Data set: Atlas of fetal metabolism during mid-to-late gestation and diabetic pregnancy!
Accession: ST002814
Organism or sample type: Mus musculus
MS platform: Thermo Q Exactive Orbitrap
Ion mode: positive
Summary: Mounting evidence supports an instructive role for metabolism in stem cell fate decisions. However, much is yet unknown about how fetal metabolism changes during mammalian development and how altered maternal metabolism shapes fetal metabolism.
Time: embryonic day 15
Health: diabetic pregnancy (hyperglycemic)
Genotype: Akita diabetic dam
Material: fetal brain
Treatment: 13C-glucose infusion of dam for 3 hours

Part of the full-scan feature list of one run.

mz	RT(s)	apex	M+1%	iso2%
400.886	1378	1.3e4	-	-
388.210	1378	1.2e4	-	-
236.163	1378	1.2e4	-	-
225.184	1378	1.2e4	-	-
270.241	1378	1.2e4	-	-
373.943	1378	1.1e4	-	-
147.080	1378	1.1e4	-	-
264.194	1378	1.1e4	-	-
221.016	1378	1.1e4	-	-
170.153	1378	9.5e3	-	-
318.937	1378	9.1e3	-	-
249.195	1381	1.3e5	15	9
236.072	1381	8.2e4	-	-
112.087	1381	5.9e4	-	-
181.133	1381	4.4e4	-	-
210.184	1381	4.4e4	-	-
188.957	1381	3.9e4	-	-
190.956	1381	3.8e4	-	-
151.086	1381	3.0e4	-	-
241.085	1381	2.8e4	-	-
227.211	1381	2.7e4	-	-
433.355	1381	2.4e4	-	-
284.293	1381	1.8e4	-	-
226.121	1381	1.7e4	-	-
165.102	1381	1.7e4	-	-
156.138	1381	1.6e4	-	-
212.111	1381	1.5e4	-	-
95.060	1381	1.4e4	-	-
270.278	1381	1.4e4	-	-
154.122	1381	1.3e4	-	-
421.171	1381	1.3e4	-	-
168.138	1381	1.0e4	-	-
209.153	1381	1.0e4	-	-
166.122	1381	8.9e3	-	-
164.106	1381	8.7e3	-	-
220.132	1384	1.1e5	12	-
169.133	1384	7.4e4	-	-
236.200	1384	2.6e4	-	-
162.091	1384	1.4e4	-	-
391.958	1384	1.2e4	-	-
396.914	1384	1.1e4	-	-
179.117	1384	1.1e4	-	-
202.122	1388	1.0e5	12	-
158.096	1388	3.6e4	-	-
181.169	1388	2.1e4	-	-
195.185	1388	1.8e4	-	-
132.076	1388	1.7e4	-	-
147.076	1388	1.5e4	-	-
184.072	1388	1.3e4	-	-
139.122	1388	9.6e3	-	-
250.190	1388	7.6e3	-	-
171.120	1388	6.1e3	-	-
218.210	1391	7.3e4	-	-
144.080	1391	2.2e4	-	-
226.158	1391	2.0e4	-	-
195.112	1391	1.2e4	-	-
313.319	1391	9.9e3	-	-
122.060	1395	5.1e4	-	-
138.066	1395	1.9e4	-	-
614.568	1395	9.9e3	-	-
219.148	1395	9.2e3	-	-
130.065	1395	6.8e3	-	-
171.088	1395	6.4e3	-	-
184.169	1398	1.9e4	-	-
198.054	1398	1.4e4	-	-
180.080	1398	8.5e3	-	-
147.055	1398	5.9e3	-	-
170.997	1398	4.8e3	-	-
169.001	1402	1.1e4	-	-
258.278	1402	4.6e3	-	-
186.952	1405	1.3e4	-	-
134.044	1409	3.8e3	-	-
298.345	1413	7.4e3	-	-
151.032	1413	6.2e3	-	-
212.024	1413	5.5e3	-	-
198.007	1413	5.3e3	-	-
188.947	1413	4.8e3	-	-
171.104	1413	4.1e3	-	-
298.272	1416	4.5e3	-	-
217.081	1420	5.9e3	-	-
183.017	1420	4.1e3	-	-
178.985	1424	4.7e4	-	-
242.283	1424	2.6e4	-	-
200.967	1424	2.1e4	-	-
180.981	1424	1.6e4	-	-
202.963	1424	8.8e3	-	-
270.314	1424	8.6e3	-	-
295.971	1424	5.7e3	-	-
366.072	1424	4.5e3	-	-
127.086	1424	3.9e3	-	-
251.199	1424	3.7e3	-	-
211.096	1424	3.6e3	-	-
213.195	1424	3.6e3	-	-
194.996	1427	3.4e4	-	-
214.252	1427	2.0e4	-	-
210.027	1427	1.3e4	-	-
196.994	1427	5.4e3	-	-
331.171	1427	4.3e3	-	-
196.012	1431	1.3e4	-	-
200.171	1431	4.2e3	-	-
230.129	1435	4.7e3	-	-
193.001	1438	9.5e4	6	-
154.990	1438	1.4e4	-	-
181.996	1438	8.6e3	-	-
196.016	1438	4.9e3	-	-
181.014	1438	4.7e3	-	-
216.978	1442	5.7e3	-	-
138.091	1442	4.0e3	-	-
216.941	1442	3.6e3	-	-
306.298	1445	3.4e3	-	-
212.174	1449	1.6e4	-	-
214.983	1449	1.5e4	-	-
207.017	1449	1.2e4	-	-
244.262	1449	5.9e3	-	-
209.012	1449	5.0e3	-	-
199.132	1449	4.5e3	-	-
361.210	1449	4.0e3	-	-
452.392	1449	3.7e3	-	-
212.071	1453	9.8e3	-	-
164.106	1453	4.6e3	-	-
130.065	1453	3.8e3	-	-
91.054	1456	5.4e3	-	-
322.035	1456	4.5e3	-	-
249.184	1456	4.1e3	-	-
229.179	1456	3.8e3	-	-
129.065	1456	3.6e3	-	-
424.361	1460	4.5e3	-	-
294.132	1460	4.1e3	-	-
127.086	1463	4.6e3	-	-
251.199	1463	4.3e3	-	-
235.136	1463	4.0e3	-	-
222.168	1463	4.0e3	-	-
229.126	1463	4.0e3	-	-
134.044	1463	3.6e3	-	-
269.209	1467	4.5e3	-	-
201.148	1467	4.3e3	-	-
237.184	1467	4.2e3	-	-
171.119	1471	7.3e3	-	-
208.162	1481	4.9e3	-	-
195.137	1485	4.0e3	-	-
347.194	1485	3.8e3	-	-
170.081	1489	4.4e3	-	-
171.103	1492	5.5e3	-	-
268.153	1492	4.7e3	-	-
139.075	1492	4.7e3	-	-
285.179	1492	3.8e3	-	-
258.278	1496	5.5e3	-	-
212.174	1503	1.9e4	-	-
267.170	1503	5.5e3	-	-
319.164	1503	4.8e3	-	-
361.173	1503	4.5e3	-	-
323.168	1503	4.1e3	-	-
202.122	1506	5.3e3	-	-
140.070	1506	4.4e3	-	-
190.115	1506	3.7e3	-	-
212.071	1510	1.0e4	-	-
299.158	1510	4.1e3	-	-
341.216	1514	6.3e3	-	-
194.153	1517	1.2e4	-	-
171.120	1517	8.5e3	-	-
230.129	1517	5.5e3	-	-
116.107	1517	5.3e3	-	-
385.145	1517	4.9e3	-	-
222.168	1517	4.1e3	-	-
139.086	1517	3.9e3	-	-
224.090	1521	4.5e3	-	-
137.024	1521	4.4e3	-	-
211.096	1521	4.2e3	-	-
171.104	1525	6.4e3	-	-
247.225	1525	5.9e3	-	-
268.153	1525	5.5e3	-	-
138.091	1525	5.0e3	-	-
380.335	1525	4.9e3	-	-
138.054	1525	4.1e3	-	-
230.247	1528	6.1e4	15	-
240.134	1528	4.9e3	-	-
201.147	1528	4.7e3	-	-
680.476	1528	4.4e3	-	-
251.199	1528	4.3e3	-	-
212.126	1532	3.6e4	-	-
212.104	1532	2.5e4	-	-
304.298	1532	1.4e4	-	-
171.172	1532	8.6e3	-	-
409.242	1532	7.3e3	-	-
243.194	1532	5.1e3	-	-
135.080	1532	5.0e3	-	-
319.165	1532	4.8e3	-	-
237.184	1532	4.4e3	-	-
179.117	1532	4.3e3	-	-
141.065	1532	4.1e3	-	-
215.138	1532	3.8e3	-	-
212.064	1535	1.7e4	-	-
159.148	1535	7.5e3	-	-
316.283	1535	5.8e3	-	-
254.148	1535	5.1e3	-	-
536.162	1535	5.0e3	-	-
161.116	1535	4.6e3	-	-
167.081	1535	4.2e3	-	-
229.179	1535	4.2e3	-	-
309.179	1539	4.3e3	-	-
